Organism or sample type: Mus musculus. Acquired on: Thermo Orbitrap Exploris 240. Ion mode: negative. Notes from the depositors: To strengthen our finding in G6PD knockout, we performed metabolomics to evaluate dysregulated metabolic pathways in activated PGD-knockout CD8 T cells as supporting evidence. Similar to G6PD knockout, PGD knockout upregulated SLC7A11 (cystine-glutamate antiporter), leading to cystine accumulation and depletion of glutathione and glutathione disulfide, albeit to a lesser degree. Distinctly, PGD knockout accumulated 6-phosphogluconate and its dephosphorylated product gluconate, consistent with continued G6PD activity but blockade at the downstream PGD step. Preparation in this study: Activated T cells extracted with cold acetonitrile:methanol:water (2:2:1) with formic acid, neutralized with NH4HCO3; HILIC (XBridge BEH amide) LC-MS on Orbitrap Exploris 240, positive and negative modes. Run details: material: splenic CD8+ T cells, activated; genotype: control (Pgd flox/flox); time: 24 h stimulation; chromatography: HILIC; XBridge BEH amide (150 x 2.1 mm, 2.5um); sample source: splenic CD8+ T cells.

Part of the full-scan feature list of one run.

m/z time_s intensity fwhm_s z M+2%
342.246 133 1.5e7 5 1 4
311.296 133 4.1e6 5 1 -
654.303 133 4.1e6 5 1 4
331.265 133 2.4e6 5 1 -
356.261 133 1.3e6 6 1 -
626.271 133 1.1e6 5 1 -
303.233 134 4.2e6 4 1 -
747.519 134 2.6e6 4 1 31
305.249 134 2.2e6 5 1 -
329.249 134 2.1e6 5 1 -
309.280 134 1.0e6 5 1 -
328.232 134 9.9e5 4 1 -
297.280 134 9.9e5 6 1 -
307.264 134 9.0e5 5 1 -
335.153 134 6.6e5 4 2 -
283.264 135 4.3e8 5 1 2
281.249 135 4.7e7 5 1 6
567.536 135 4.8e6 4 1 -
70.817 135 1.4e6 5 - -
565.521 135 1.1e6 4 1 -
379.251 135 1.0e6 5 1 -
269.249 136 2.6e7 5 1 1
279.233 136 2.3e7 5 1 -
539.504 136 5.8e6 5 1 6
165.041 136 2.0e6 3 - -
207.139 136 1.9e6 6 1 -
314.216 136 1.6e6 5 1 -
352.039 136 1.1e6 5 2 -
537.489 136 8.3e5 4 1 -
267.233 137 1.3e6 6 1 -
255.233 138 7.4e8 6 1 1
511.473 138 8.7e6 5 1 6
253.218 138 4.1e6 5 1 32
202.079 138 2.4e6 5 1 -
227.691 138 1.9e6 6 - -
351.219 138 1.8e6 6 - -
409.310 138 1.6e6 6 1 -
91.022 138 1.3e6 4 - -
700.325 138 1.1e6 7 1 -
256.227 138 1.0e6 5 - -
277.217 138 7.3e5 6 1 -
482.294 138 6.5e5 5 1 -
241.217 139 2.4e7 5 1 1
690.284 139 1.3e6 7 1 -
447.133 139 1.1e6 5 1 -
820.188 139 7.8e5 6 1 50
483.441 139 6.7e5 5 - -
87.009 139 6.4e5 6 - -
672.293 139 6.3e5 6 1 -
227.202 140 5.7e7 5 1 1
718.315 140 1.2e6 11 1 -
672.150 140 1.2e6 5 1 29
746.169 140 9.4e5 5 1 47
297.244 141 1.5e6 6 1 -
598.131 141 9.3e5 7 1 28
213.186 142 4.6e6 5 1 -
293.176 142 2.7e6 5 1 -
166.040 142 9.4e5 7 - -
124.984 142 8.8e5 21 - -
233.155 143 2.2e7 6 1 1
239.060 143 1.3e7 10 1 10
199.170 143 5.2e6 5 1 -
296.259 143 2.7e6 5 1 -
268.228 143 2.0e6 5 1 -
146.966 143 1.1e6 27 - -
244.137 143 9.2e5 5 - -
524.111 143 6.3e5 6 1 21
129.056 144 7.1e6 8 1 -
149.009 144 2.3e6 5 - -
269.212 144 1.1e6 5 1 -
289.217 144 8.3e5 6 1 -
205.159 145 3.3e8 5 1 1
165.041 145 1.4e7 7 1 7
265.181 145 5.8e6 5 1 -
411.325 145 5.5e6 5 1 3
351.183 145 2.1e6 6 1 9
353.047 146 1.3e7 7 1 4
185.154 146 1.9e6 5 1 -
202.079 146 1.8e6 5 1 -
356.315 146 1.4e6 6 1 -
373.043 146 1.1e6 7 1 17
299.259 146 7.1e5 7 1 -
313.078 147 1.5e7 6 - -
211.134 147 1.3e7 4 1 -
91.022 147 4.6e6 6 - -
381.193 147 3.0e6 6 1 9
314.077 147 2.6e6 6 1 8
333.091 147 2.2e6 5 2 -
297.047 147 2.1e6 7 - -
315.075 147 2.0e6 6 - -
278.166 147 1.8e6 5 1 13
555.339 147 1.4e6 5 1 -
221.154 147 9.6e5 8 1 -
447.063 147 8.0e5 10 1 24
277.166 148 3.2e7 6 1 6
337.187 148 1.5e7 6 1 6
171.139 148 2.3e6 3 1 -
248.165 148 1.4e6 6 1 -
298.166 148 8.2e5 6 1 -
251.165 148 8.2e5 6 1 -
371.064 149 8.7e5 5 1 15
359.046 149 8.6e5 5 1 14
299.026 149 7.3e5 8 - -
223.028 150 1.4e7 4 1 9
224.028 150 2.0e6 4 1 6
253.144 150 1.3e6 5 1 -
237.150 150 9.2e5 5 1 -
417.321 150 6.6e5 6 1 -
239.060 151 3.9e7 4 1 11
114.936 151 1.5e6 3 - -
78.919 151 1.1e6 11 - -
271.228 151 9.3e5 6 1 -
389.289 151 9.1e5 6 1 -
265.130 151 8.8e5 6 - -
232.171 151 8.4e5 6 1 -
157.123 152 1.3e6 5 1 -
169.849 152 1.2e6 4 - -
80.917 152 1.1e6 15 - -
221.103 152 1.0e6 6 1 -
211.134 153 2.4e6 7 - -
146.908 153 1.1e6 11 - -
114.936 154 4.5e6 4 1 43
473.218 154 4.2e6 6 1 4
293.161 154 2.1e6 5 1 5
203.869 154 9.8e5 7 - -
205.867 154 8.4e5 8 - -
167.852 154 8.4e5 6 - -
498.289 157 9.8e5 5 1 -
94.981 158 2.6e6 4 - -
149.061 158 1.0e6 6 1 -
167.852 158 8.1e5 6 - -
165.041 159 4.0e6 4 1 7
333.092 159 1.7e6 13 1 2
251.114 159 1.1e6 5 1 5
149.010 159 6.2e5 5 - -
147.085 162 2.8e7 5 1 3
207.106 162 5.4e6 4 1 3
94.981 162 4.2e6 5 - -
148.085 162 1.3e6 4 1 3
320.102 162 1.3e6 5 2 -
116.929 162 8.8e5 12 - -
78.919 162 8.6e5 8 - -
94.981 164 4.0e6 12 - -
114.936 164 1.3e6 9 - -
121.030 164 9.5e5 8 - -
87.009 166 1.5e6 57 1 5
352.040 166 6.3e5 5 2 -
307.112 167 1.6e7 9 1 4
370.107 167 2.2e6 8 1 4
205.160 168 2.4e6 4 - -
75.009 168 1.2e6 5 - -
115.077 168 9.9e5 5 - -
174.059 168 8.4e5 4 1 -
176.072 169 7.4e5 4 1 -
94.981 170 2.5e6 4 - -
526.165 170 1.8e6 4 1 3
192.067 170 6.6e5 4 - -
75.009 171 4.4e7 3 1 1
556.326 171 1.2e6 6 1 7
584.357 171 1.0e6 6 1 6
75.009 173 3.8e7 4 1 1
75.009 175 3.4e7 3 - -
75.009 178 3.5e7 4 - -
75.009 180 3.8e7 5 - -
205.160 180 9.1e5 8 - -
167.837 180 7.2e5 8 - -
123.902 180 6.6e5 12 - -
147.085 183 2.5e6 14 - -
169.834 183 1.4e6 10 - -
75.009 184 3.8e7 12 - -
171.831 184 6.8e5 10 - -
123.902 184 6.6e5 25 - -
96.970 186 1.1e6 9 - -
89.024 189 9.2e5 59 - -
167.837 189 1.4e6 13 - -
171.831 189 1.2e6 12 - -
169.834 190 2.1e6 10 - -
89.024 192 9.0e5 6 - -
75.009 196 2.3e7 3 - -
94.981 197 1.7e6 7 1 -
75.009 198 2.3e7 9 - -
89.024 198 8.8e5 10 - -
75.009 202 1.8e7 15 - -
283.264 203 2.5e6 19 1 2
80.917 203 6.9e5 23 - -
75.009 206 1.3e7 6 - -
78.919 206 7.4e5 22 - -
94.981 207 1.7e6 18 - -
129.056 207 1.0e6 13 - -
89.024 207 7.9e5 13 - -
80.917 210 8.0e5 12 - -
255.233 211 1.1e7 18 1 1
96.970 214 8.3e5 6 - -
89.024 217 7.3e5 5 - -
353.047 219 2.6e6 37 1 4
227.202 219 1.4e6 15 1 1
80.917 219 6.2e5 11 - -
94.981 221 1.5e6 24 - -
96.970 221 1.2e6 8 1 -
169.834 222 6.5e5 20 - -
343.087 227 7.9e5 11 1 34
199.170 229 8.6e5 10 1 -
171.139 230 6.2e5 6 1 -
87.009 231 1.2e6 4 - -
134.895 234 6.6e5 13 - -
87.009 235 2.1e6 5 - -
121.030 236 1.4e6 5 - -
121.030 238 8.9e6 4 1 -
333.092 238 8.8e6 4 1 4
87.009 238 8.2e6 5 1 4
149.061 238 4.4e6 5 1 -
115.076 238 2.1e6 3 1 -
135.045 238 2.1e6 4 1 -
101.061 238 2.0e6 3 - -
188.075 238 1.8e6 4 1 3
229.135 238 1.4e6 3 1 -
129.092 238 1.3e6 4 1 -
498.289 238 1.3e6 4 1 4
301.052 238 1.2e6 4 1 36
241.031 238 1.2e6 4 1 30
143.108 238 1.0e6 4 1 -
253.145 238 9.2e5 5 1 -
267.091 238 6.3e5 4 - -
307.112 239 5.0e7 4 1 4
343.087 239 1.1e7 4 1 38
96.970 239 4.3e6 4 1 36
174.059 239 3.9e6 4 1 4
265.075 239 3.2e6 4 1 3
85.030 239 1.3e6 4 - -
241.073 239 1.1e6 4 1 -
89.024 239 1.0e6 6 1 -
766.540 239 9.2e5 4 1 -
200.075 239 8.9e5 4 1 26
192.067 240 1.0e6 6 1 -
96.970 242 3.6e6 5 1 -
87.009 242 2.4e6 8 - -
121.030 242 1.1e6 5 - -
87.009 244 2.1e6 4 - -
94.981 246 1.3e6 14 - -
96.970 253 3.3e6 8 - -
167.837 253 2.4e6 10 - -
98.967 253 1.3e6 4 - -
132.868 253 7.5e5 13 - -
134.895 253 7.1e5 27 - -
171.832 254 1.9e6 26 - -
89.024 254 8.0e5 13 - -
169.834 255 3.4e6 12 - -
134.866 255 8.0e5 16 - -
98.967 258 1.1e6 50 - -
89.024 258 7.3e5 12 - -
94.981 259 1.2e6 15 - -
349.105 260 9.8e5 8 1 34
94.981 270 9.4e5 16 - -
96.970 271 2.4e6 9 - -
89.024 272 6.4e5 8 - -
87.009 277 1.1e6 7 - -
96.970 279 2.5e6 10 - -
87.009 284 1.2e6 10 - -
96.970 286 2.6e6 10 - -
94.981 288 7.0e5 11 - -
70.946 291 7.5e5 8 - -
87.009 294 1.1e6 6 - -
96.970 297 2.6e6 18 - -
70.946 297 1.2e6 12 - -
116.004 300 7.5e5 6 - -
72.943 301 9.4e5 13 - -
87.009 304 1.1e6 14 - -
98.967 304 8.0e5 5 - -
96.970 306 2.0e6 6 - -
70.946 309 1.6e6 14 - -
98.967 309 7.3e5 26 - -
72.943 311 1.3e6 8 - -
72.943 314 1.5e6 14 - -
116.004 314 6.6e5 18 - -
87.009 320 7.9e5 9 - -
70.946 322 3.0e6 8 - -
72.943 325 2.2e6 6 - -
96.970 325 1.8e6 6 - -
72.943 329 2.5e6 7 - -
140.976 329 7.9e5 7 - -
116.004 329 7.6e5 14 1 -
116.004 332 7.7e5 5 1 -
70.946 333 3.6e6 9 - -
140.976 335 1.1e6 5 - -
116.004 335 8.0e5 4 - -
195.976 335 6.7e5 12 - -
70.946 336 3.7e6 9 - -
72.943 337 2.8e6 5 - -
142.973 337 1.2e6 5 - -
87.973 337 1.1e6 5 - -
140.976 341 1.5e6 7 - -
87.973 341 1.3e6 8 - -
89.970 341 9.2e5 16 - -
193.979 343 7.6e5 17 - -
116.004 345 9.8e5 21 - -
118.001 345 6.6e5 39 - -
72.943 347 3.0e6 7 - -
140.976 347 1.7e6 5 - -
72.943 352 3.1e6 17 - -
140.976 352 1.9e6 9 - -
195.976 352 1.2e6 17 - -
89.970 352 1.0e6 14 - -
193.979 352 9.2e5 8 - -
70.946 353 4.4e6 18 - -
142.973 353 1.9e6 18 - -
87.973 353 1.5e6 7 - -
144.970 357 6.4e5 5 - -
89.970 360 1.1e6 9 - -
125.947 360 6.4e5 8 - -
123.950 360 6.3e5 5 - -
96.970 361 1.1e6 17 - -
72.943 362 3.2e6 5 - -
70.946 366 4.9e6 14 - -
72.943 366 3.6e6 15 - -
144.970 366 7.2e5 9 - -
87.973 369 1.7e6 18 - -
89.970 369 1.2e6 10 - -
193.979 369 1.2e6 17 - -
125.947 369 7.1e5 12 - -
195.976 370 1.6e6 18 - -
96.970 371 9.2e5 9 - -
89.024 371 6.6e5 8 - -
140.976 372 2.3e6 22 - -
123.949 372 7.3e5 15 - -
87.973 375 1.8e6 6 - -
89.970 375 1.3e6 5 - -
193.979 376 1.4e6 9 - -
144.970 376 8.6e5 11 - -
74.940 376 6.3e5 19 - -
72.943 380 3.7e6 7 - -
123.949 383 8.3e5 10 - -
74.940 383 6.5e5 5 - -
70.946 384 5.2e6 11 - -
96.970 385 8.1e5 7 - -
193.979 386 1.6e6 12 - -
70.946 387 5.7e6 9 - -
89.970 389 1.5e6 19 - -
72.943 390 4.1e6 15 - -
87.973 390 2.2e6 16 - -
70.946 392 5.6e6 5 - -
144.970 394 1.1e6 12 - -
125.947 394 9.3e5 25 - -
70.946 395 5.8e6 5 - -
142.973 395 3.2e6 5 - -
140.976 395 3.1e6 22 - -
89.970 399 1.8e6 11 - -
144.970 405 1.3e6 11 - -
89.970 406 1.9e6 5 - -
195.976 407 3.0e6 37 - -
193.979 407 2.2e6 17 - -
96.970 407 7.6e5 21 - -
108.920 407 7.1e5 13 - -
106.923 407 7.0e5 14 - -
72.943 409 5.1e6 5 - -
125.947 409 1.8e6 11 - -
74.940 409 8.5e5 9 - -
142.973 410 5.6e6 21 - -
89.970 410 2.6e6 14 - -
123.949 410 1.6e6 4 - -
530.302 412 1.8e6 4 1 30
558.334 412 1.0e6 4 1 28
152.002 412 8.1e5 4 1 5
70.946 413 8.5e6 7 - -
72.943 413 6.1e6 9 - -
142.973 413 5.7e6 4 - -
140.976 413 5.6e6 21 - -
87.973 413 4.0e6 26 - -
195.976 413 3.8e6 9 - -
193.979 413 2.9e6 9 - -
144.970 413 1.9e6 9 - -
197.973 413 1.8e6 37 - -
123.949 413 1.7e6 8 - -
178.051 413 1.4e6 7 1 -
96.970 413 1.1e6 7 - -
74.940 413 1.0e6 10 - -
108.920 413 1.0e6 9 - -
106.923 413 9.7e5 8 - -
526.166 413 9.7e5 20 - -
248.980 413 8.5e5 36 - -
301.983 413 7.2e5 26 - -
89.024 414 1.3e6 7 - -
70.946 415 8.0e6 12 - -
125.947 415 1.6e6 9 - -
89.024 417 1.3e6 4 - -
96.970 417 1.1e6 4 - -
70.946 418 5.4e6 5 - -
72.943 418 3.9e6 5 - -
70.946 420 3.9e6 6 - -
72.943 420 2.9e6 6 - -
89.024 420 1.3e6 14 - -
92.928 424 7.7e5 5 - -
169.834 426 3.5e6 8 - -
167.837 426 2.4e6 7 - -
171.832 426 2.0e6 7 - -
96.970 426 1.6e6 7 - -
213.017 426 1.3e6 17 1 34
92.928 426 7.7e5 5 - -
170.833 427 1.5e6 8 - -
172.831 427 1.2e6 8 - -
134.866 427 8.3e5 17 - -
